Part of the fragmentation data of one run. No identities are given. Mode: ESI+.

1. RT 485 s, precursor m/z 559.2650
m/z            Rel. Int. [%]
130.067        22
145.053        26
146.061        32
160.069        23
160.079        63
207.064        20
229.044        19
260.214        22
267.135        19
336.095        20
351.208        21
364.137        20
381.191        37
389.022        20
393.266        100
421.262        23
422.242        26
435.278        29
440.037        50
455.135        19
497.173        28
529.241        31

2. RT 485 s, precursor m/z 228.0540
m/z            Rel. Int. [%]
100.956        5
142.079        6
147.063        4
198.039        6
200.058        13
212.057        13
213.060        100
213.070        36
214.065        5

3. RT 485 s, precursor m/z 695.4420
m/z            Rel. Int. [%]
160.076        79
241.152        38
332.199        100
414.124        33
460.310        37
478.159        35
478.179        58
500.323        34
535.176        36
535.228        40
539.731        33
597.218        33
603.174        40
616.258        42
620.297        43
634.276        37
635.350        54
637.250        45
657.740        89
663.237        56
679.443        53
679.692        41

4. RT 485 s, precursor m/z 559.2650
m/z            Rel. Int. [%]
59.051         19
160.076        40
160.085        20
161.080        37
229.050        39
266.220        23
290.153        17
317.099        20
335.216        22
347.200        33
351.228        19
366.233        31
383.132        23
393.266        100
393.279        28
400.219        41
484.282        19
512.308        18
514.296        23
528.218        17
529.199        20
542.313        25

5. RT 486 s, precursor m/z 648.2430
m/z            Rel. Int. [%]
118.096        9
160.074        17
160.083        12
198.147        9
266.117        14
300.166        10
304.190        11
368.206        11
391.247        13
410.161        58
411.188        14
441.187        14
466.194        14
473.189        9
484.254        15
487.180        10
585.802        9
586.196        100
587.203        42
602.249        14
617.225        14
619.285        14

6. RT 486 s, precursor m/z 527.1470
m/z            Rel. Int. [%]
133.088        34
135.078        31
148.085        33
160.077        93
160.091        41
197.137        29
232.103        26
237.154        26
270.203        33
292.264        26
313.162        37
339.295        37
363.140        50
402.195        44
406.198        100
411.318        42
435.114        47
453.299        43
496.271        38
509.180        49
510.141        39
512.170        38

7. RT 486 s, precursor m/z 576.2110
m/z            Rel. Int. [%]
271.139        28
285.100        38
295.189        47
332.092        34
401.163        42
415.239        52
416.152        67
417.185        32
430.167        32
442.161        41
462.222        61
514.250        32
515.175        44
515.207        34
545.076        47
545.200        77
545.221        62
545.264        43
546.200        49
546.222        100
558.821        46
559.403        29

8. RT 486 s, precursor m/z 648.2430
m/z            Rel. Int. [%]
135.076        13
160.074        11
160.084        34
168.109        13
221.144        11
279.150        17
291.080        13
409.177        14
410.162        18
410.186        11
414.173        11
518.778        17
554.288        11
559.222        13
570.246        13
573.237        16
586.193        100
586.231        14
587.197        57
617.191        13
617.247        12
639.795        13

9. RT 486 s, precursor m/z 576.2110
m/z            Rel. Int. [%]
149.029        31
160.083        67
181.087        40
199.048        33
257.116        30
265.106        39
266.186        33
270.082        31
295.038        41
295.200        47
304.157        44
389.130        31
400.156        31
415.147        39
514.200        73
515.166        45
516.202        30
545.214        100
545.289        48
546.185        36
562.330        39
576.205        30

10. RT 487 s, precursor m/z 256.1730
m/z            Rel. Int. [%]
67.024         8
171.105        13
184.117        26
185.122        93
186.127        12
197.143        7
198.127        30
198.139        18
199.135        100
200.137        32
211.048        12
212.143        34
213.145        19
213.157        30
214.162        14
222.127        15
223.136        21
226.163        46
227.167        43
228.180        12
230.099        10
238.161        44

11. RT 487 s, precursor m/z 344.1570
m/z            Rel. Int. [%]
79.060         9
95.039         8
95.048         10
97.065         61
97.071         34
107.084        10
125.062        100
132.047        6
135.082        15
147.082        11
218.154        6
237.121        5
239.083        5
243.114        8
259.091        10
287.164        6
303.199        15
304.189        8
317.153        6
326.284        21
326.295        11
330.107        5

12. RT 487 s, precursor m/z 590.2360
m/z            Rel. Int. [%]
160.075        15
160.087        4
396.155        4
399.164        70
399.183        17
400.169        16
430.185        100
431.184        24
554.332        5
560.200        4
573.358        5
590.244        7

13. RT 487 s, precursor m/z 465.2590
m/z            Rel. Int. [%]
153.059        14
161.107        9
197.131        8
220.091        10
274.110        17
279.133        9
301.101        8
304.152        10
335.205        32
335.225        100
336.228        25
338.658        10
352.665        13
353.161        8
365.146        18
371.099        8
374.132        9
375.066        9
383.086        8
391.221        9
447.216        16
461.275        8

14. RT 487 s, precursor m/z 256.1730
m/z            Rel. Int. [%]
171.104        26
184.114        17
185.120        86
186.129        9
198.129        57
199.134        100
200.134        20
200.147        15
208.120        9
211.060        12
212.136        10
212.146        9
213.152        89
214.159        16
222.126        9
223.133        15
226.164        19
227.170        19
228.174        10
238.158        43
239.169        10
256.172        13

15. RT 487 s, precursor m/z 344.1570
m/z            Rel. Int. [%]
69.071         8
95.054         10
95.085         6
97.064         56
97.073         31
107.047        11
119.091        6
125.061        100
131.075        6
133.107        7
135.091        11
203.110        7
206.094        8
211.085        7
244.101        5
244.210        7
251.153        7
264.198        8
303.154        7
303.216        9
326.293        10
327.293        7

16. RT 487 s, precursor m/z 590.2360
m/z            Rel. Int. [%]
160.078        14
284.115        8
300.141        5
305.083        4
338.234        5
385.154        4
385.169        7
397.145        5
399.161        98
400.163        18
430.179        100
431.181        31
431.201        15
451.154        4
527.139        5
528.159        5

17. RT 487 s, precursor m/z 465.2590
m/z            Rel. Int. [%]
122.077        8
133.028        9
147.047        8
166.127        7
173.119        7
261.108        7
271.094        8
274.111        18
280.162        8
287.108        7
305.185        7
317.209        6
335.222        100
336.220        11
347.255        11
371.228        10
389.208        7
399.676        7
407.241        7
418.237        9
420.247        10
447.271        9

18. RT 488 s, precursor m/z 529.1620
m/z            Rel. Int. [%]
116.080        23
124.086        22
135.085        50
160.076        37
203.148        15
242.130        29
271.122        19
295.145        20
309.306        22
311.756        15
349.145        15
353.277        19
385.651        15
395.147        22
398.817        16
435.705        19
443.169        17
489.296        25
489.339        17
511.176        100
511.216        36
512.196        57

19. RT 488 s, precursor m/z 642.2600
m/z            Rel. Int. [%]
482.199        100
483.209        26
611.262        11
612.268        6

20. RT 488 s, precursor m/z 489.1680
m/z            Rel. Int. [%]
124.090        18
130.072        19
135.087        25
160.077        12
193.092        7
234.144        6
267.113        7
302.115        6
307.156        8
327.108        8
349.111        7
349.157        7
351.220        6
387.142        7
389.187        15
402.255        8
414.127        6
443.178        36
443.192        100
444.190        23
444.221        8
472.233        11

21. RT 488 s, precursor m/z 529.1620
m/z            Rel. Int. [%]
153.093        46
195.150        65
239.198        50
255.094        57
312.165        78
347.190        74
349.144        51
365.165        40
395.155        100
397.194        55
401.164        51
437.765        43
470.173        42
483.190        43
485.248        64
499.989        54
500.208        55
502.224        50
511.171        82
511.183        55
511.256        41
511.272        50

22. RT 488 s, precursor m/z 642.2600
m/z            Rel. Int. [%]
160.078        6
482.199        100
483.206        21
611.257        5
611.276        5
612.276        6

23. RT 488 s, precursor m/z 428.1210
m/z            Rel. Int. [%]
81.036         36
135.088        38
145.068        42
147.086        52
153.052        38
188.055        38
204.106        45
235.076        100
250.101        97
250.113        44
314.141        38
331.104        74
341.168        37
356.092        40
369.132        52
387.159        40
400.212        38
406.704        37
410.299        56
412.159        37
414.131        37
428.125        40

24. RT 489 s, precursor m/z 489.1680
m/z            Rel. Int. [%]
135.080        18
140.112        16
151.101        18
160.079        13
212.120        15
221.152        12
265.112        12
311.174        16
331.159        18
341.132        16
349.164        16
351.218        48
372.161        13
405.204        13
409.282        15
414.174        13
426.232        15
443.189        100
444.179        20
444.202        14
447.183        22
471.275        13

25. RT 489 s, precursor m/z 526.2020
m/z            Rel. Int. [%]
348.137        100
349.142        20
379.156        26

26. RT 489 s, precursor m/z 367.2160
m/z            Rel. Int. [%]
107.088        42
115.008        38
116.054        38
145.052        100
145.088        56
149.094        42
151.144        43
161.034        53
165.092        59
177.044        43
183.095        54
223.099        46
227.072        57
251.169        42
254.016        39
257.106        42
262.997        46
265.092        57
304.075        42
304.720        54
326.968        87
351.197        41

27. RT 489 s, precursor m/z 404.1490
m/z            Rel. Int. [%]
129.068        27
130.062        44
147.048        28
149.135        22
155.065        31
177.141        37
221.103        37
236.131        41
256.099        33
256.110        30
257.106        100
261.107        32
269.116        75
277.182        25
286.121        36
328.087        23
332.036        26
358.131        25
359.135        22
371.139        25
374.162        34
386.193        49

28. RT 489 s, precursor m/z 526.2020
m/z            Rel. Int. [%]
348.137        100
349.142        16
379.158        24
380.161        5

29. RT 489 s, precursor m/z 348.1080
m/z            Rel. Int. [%]
107.045        28
112.077        34
148.109        27
162.085        25
194.088        46
194.128        35
204.183        27
229.028        32
232.101        29
236.139        26
247.157        41
261.090        53
267.114        33
274.096        31
288.078        42
291.150        40
298.233        31
305.213        39
307.174        27
307.252        28
321.134        100
333.120        40

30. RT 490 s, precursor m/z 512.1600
m/z            Rel. Int. [%]
160.073        8
243.104        7
271.097        8
275.072        12
275.093        7
293.082        8
293.100        12
298.698        10
300.086        9
302.107        10
360.114        24
361.135        8
372.123        9
373.119        20
389.119        12
390.125        100
391.127        17
411.255        9
417.102        7
418.119        38
419.129        7
440.214        20

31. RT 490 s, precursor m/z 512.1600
m/z            Rel. Int. [%]
130.067        16
137.142        20
160.074        30
252.029        26
271.084        25
314.216        19
333.134        22
360.113        18
361.121        40
362.135        18
372.110        31
373.121        18
375.117        21
389.108        19
389.121        20
390.115        52
390.134        100
391.127        52
402.242        24
418.131        18
419.132        19
481.266        28

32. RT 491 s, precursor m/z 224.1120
m/z            Rel. Int. [%]
80.016         5
97.949         7
97.965         4
97.972         5
101.956        10
101.961        8
121.064        5
182.089        4
190.077        4
193.095        4
194.090        11
194.101        30
195.100        42
196.058        5
196.104        6
208.109        10
209.044        5
209.082        6
209.120        100
210.124        18
224.113        5

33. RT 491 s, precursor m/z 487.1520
m/z            Rel. Int. [%]
82.067         44
119.088        34
133.067        54
134.106        31
149.088        31
160.078        100
185.086        34
205.073        33
245.100        33
299.116        53
311.145        67
325.111        54
333.089        38
335.154        48
341.124        52
341.179        38
359.159        55
401.152        41
409.264        34
424.230        33
428.997        32
429.133        35

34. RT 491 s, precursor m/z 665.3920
m/z            Rel. Int. [%]
160.076        100
160.085        41
175.110        27
182.078        23
206.143        22
275.167        24
312.104        26
341.193        27
351.188        25
487.685        24
489.728        35
492.289        42
523.288        24
564.175        25
578.255        40
591.106        35
591.364        24
617.229        42
620.307        31
632.964        22
635.314        27
642.793        27

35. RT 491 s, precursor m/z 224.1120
m/z            Rel. Int. [%]
97.971         14
101.953        8
109.099        6
112.999        7
191.070        5
194.066        4
194.095        24
195.100        15
195.110        29
196.087        4
208.116        8
209.122        100
210.122        20

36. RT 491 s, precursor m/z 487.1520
m/z            Rel. Int. [%]
95.052         66
110.066        56
117.052        69
119.090        56
120.077        49
121.041        56
181.130        93
228.110        67
235.151        49
289.158        84
290.161        70
294.124        77
316.244        51
345.694        100
377.140        64
394.088        80
425.181        77
429.233        92
452.216        72
464.842        48
469.292        87
470.231        98

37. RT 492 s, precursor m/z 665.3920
m/z            Rel. Int. [%]
112.124        40
208.933        56
257.111        45
264.104        48
278.233        43
348.187        45
357.195        48
372.182        44
377.156        51
383.130        52
427.273        58
447.131        100
475.768        53
511.162        45
519.189        45
523.203        44
543.007        40
604.171        41
605.416        43
635.298        47
658.306        47
658.396        42

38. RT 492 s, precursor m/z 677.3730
m/z            Rel. Int. [%]
145.060        8
160.076        100
161.080        5
265.104        7
414.136        6
415.189        4
427.177        5
434.656        4
480.256        4
546.560        9
549.085        4
662.634        5

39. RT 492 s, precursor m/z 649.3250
m/z            Rel. Int. [%]
160.073        12
160.080        21
161.083        12
289.189        13
346.109        12
351.162        12
370.260        15
442.701        18
449.175        14
469.653        20
519.216        13
568.210        12
573.291        31
587.217        13
588.220        16
593.256        12
603.134        12
619.228        22
619.270        18
619.292        12
620.761        17
649.333        100

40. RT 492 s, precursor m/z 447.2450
m/z            Rel. Int. [%]
123.090        40
145.080        25
149.107        25
171.128        38
194.097        23
247.217        28
252.203        21
284.105        28
289.150        58
303.112        28
303.193        26
324.108        34
332.062        23
348.308        29
361.187        22
374.127        25
385.157        26
387.211        29
387.307        25
391.250        25
402.235        25
447.240        100

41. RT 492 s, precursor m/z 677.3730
m/z            Rel. Int. [%]
142.063        5
160.077        100
351.089        5
363.104        4
366.128        5
372.269        5
616.188        4
647.319        9

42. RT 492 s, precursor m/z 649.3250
m/z            Rel. Int. [%]
155.153        29
184.852        23
249.109        44
303.124        23
312.129        29
352.125        25
368.196        21
411.180        22
426.203        25
449.150        27
458.254        20
487.286        23
498.757        27
561.203        26
561.232        26
587.197        23
587.228        22
606.282        46
607.373        26
614.418        36
623.652        37
649.322        100

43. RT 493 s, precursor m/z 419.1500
m/z            Rel. Int. [%]
107.086        51
109.100        30
151.082        29
159.122        31
160.079        39
179.978        43
197.054        37
237.100        44
237.113        39
248.123        37
255.024        34
259.123        53
272.127        38
305.000        34
330.213        38
338.175        37
362.088        34
364.120        34
378.237        100
379.223        32
387.217        45
388.200        58

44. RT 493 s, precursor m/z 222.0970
m/z            Rel. Int. [%]
194.097        25
206.099        23
207.105        100
208.108        15

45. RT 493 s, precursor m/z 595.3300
m/z            Rel. Int. [%]
146.062        43
160.074        84
265.234        36
276.108        61
292.230        60
296.190        100
322.241        38
343.111        50
392.220        59
409.176        48
435.277        40
440.162        36
474.185        57
489.232        41
505.759        84
510.206        37
549.236        44
551.282        40
565.247        45
578.104        48
587.356        53
595.339        97

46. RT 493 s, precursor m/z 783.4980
m/z            Rel. Int. [%]
85.070         3
160.078        7
188.070        2
299.068        2
299.180        3
335.267        3
376.127        2
387.195        2
526.934        2
528.481        2
533.294        3
593.831        2
604.828        6
628.277        2
639.216        2
709.302        3
721.829        3
722.159        3
740.605        2
753.297        2
764.949        8
783.506        100

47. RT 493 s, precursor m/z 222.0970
m/z            Rel. Int. [%]
163.081        6
194.099        24
206.098        22
207.107        100
208.111        10

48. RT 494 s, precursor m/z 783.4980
m/z            Rel. Int. [%]
160.073        7
161.089        4
183.100        5
374.043        5
425.227        5
492.171        7
558.290        4
559.790        10
578.705        4
581.250        4
594.255        7
605.744        5
610.143        5
610.958        6
685.250        5
693.162        5
722.277        6
732.935        10
754.292        5
765.435        6
772.052        8
783.508        100

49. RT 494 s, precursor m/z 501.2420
m/z            Rel. Int. [%]
128.050        4
132.067        6
145.051        12
160.076        100
214.145        11
256.102        14
257.106        10
258.103        65
259.107        10
283.221        4
340.181        62
341.182        12
354.204        5
372.146        5
387.158        17
387.175        9
388.163        7
388.180        5
471.244        4

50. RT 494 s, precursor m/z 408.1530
m/z            Rel. Int. [%]
93.035         10
94.040         25
107.092        12
136.051        55
150.067        11
160.079        12
175.073        58
180.045        19
181.048        13
181.164        11
203.107        11
204.108        31
208.101        12
248.102        100
248.113        37
264.069        11
266.240        14
266.254        10
267.258        22
349.227        16
380.155        10
391.231        11

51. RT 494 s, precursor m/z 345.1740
m/z            Rel. Int. [%]
84.085         22
104.113        27
133.060        32
133.069        100
140.038        28
149.143        26
152.081        19
161.099        34
175.066        34
186.114        41
195.068        24
205.056        19
207.096        40
217.092        25
224.067        23
234.195        16
254.094        20
291.143        15
327.194        16
327.311        26
328.179        18
329.187        18

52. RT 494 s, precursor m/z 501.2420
m/z            Rel. Int. [%]
117.057        4
132.072        5
145.052        12
160.077        100
161.084        6
214.144        5
225.139        5
256.099        14
257.102        10
258.103        72
258.121        9
259.105        7
340.182        66
341.184        7
354.199        5
370.149        5
372.154        6
387.164        37
388.162        6
470.236        7

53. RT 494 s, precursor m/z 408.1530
m/z            Rel. Int. [%]
91.059         10
95.086         10
130.065        13
136.052        12
150.065        12
162.034        16
167.073        10
175.074        19
198.086        18
204.110        14
248.104        100
258.118        13
266.245        13
266.259        35
287.145        20
291.280        10
295.143        10
296.088        19
298.107        33
367.208        12
380.148        9
392.191        11

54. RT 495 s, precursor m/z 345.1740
m/z            Rel. Int. [%]
80.056         35
121.000        29
123.120        17
133.064        100
133.072        70
134.061        16
135.118        21
141.118        20
164.113        23
171.082        20
185.020        20
204.128        18
216.883        20
222.064        21
230.090        26
245.147        24
249.067        17
256.208        20
259.184        24
287.166        53
291.189        17
327.282        18

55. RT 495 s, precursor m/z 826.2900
m/z            Rel. Int. [%]
540.509        4
602.213        12
603.211        4
633.219        9
764.256        100
765.262        44
766.282        6
795.270        15
795.291        6
796.290        8
826.288        70

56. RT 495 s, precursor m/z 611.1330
m/z            Rel. Int. [%]
147.087        17
160.074        39
166.097        17
281.111        28
285.249        23
327.096        19
338.261        18
434.076        22
444.100        23
473.120        32
502.120        18
503.126        71
533.117        16
533.135        32
534.128        18
549.104        73
549.121        100
549.142        24
550.123        40
580.131        49
580.245        20
581.145        16

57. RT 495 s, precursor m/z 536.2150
m/z            Rel. Int. [%]
100.115        7
160.075        6
198.196        9
250.122        8
257.108        12
257.119        11
259.132        7
261.120        6
262.120        20
262.133        30
263.125        19
296.092        6
309.132        6
311.090        9
312.088        28
327.114        11
329.173        7
330.105        10
343.105        100
344.112        19
360.110        7
519.308        10

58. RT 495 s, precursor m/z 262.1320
m/z            Rel. Int. [%]
95.092         15
103.055        19
106.075        85
129.076        16
135.073        15
145.100        30
149.047        20
149.079        17
190.079        33
203.093        40
204.079        38
204.090        100
205.086        32
205.094        87
207.072        32
244.099        16
246.125        22
247.046        19
247.063        48
247.093        42
247.107        26
247.125        74

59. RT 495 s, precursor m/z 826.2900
m/z            Rel. Int. [%]
160.080        10
184.077        4
353.226        6
360.150        4
602.184        5
602.206        14
603.223        4
633.230        4
634.236        10
645.284        13
666.247        4
666.321        5
763.277        4
764.247        63
764.272        51
765.228        13
765.264        53
765.301        9
795.274        16
795.306        9
796.288        10
826.296        100

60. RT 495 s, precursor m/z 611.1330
m/z            Rel. Int. [%]
160.078        51
219.089        19
281.107        16
302.138        13
311.237        14
327.110        11
415.117        16
434.184        17
442.865        18
443.111        21
447.810        11
456.171        12
493.128        13
503.142        13
507.371        12
549.103        51
549.129        100
550.120        44
550.136        29
550.229        13
581.302        11
594.261        15

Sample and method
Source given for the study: cover crops
Preparation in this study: Root exudates analyzed by UPLC coupled to Xevo G2-XS Q-TOF mass spectrometer in fast DDA mode.
This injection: material: root exudate
Project: CoverCrop RootExudates LCMS/MS DDA
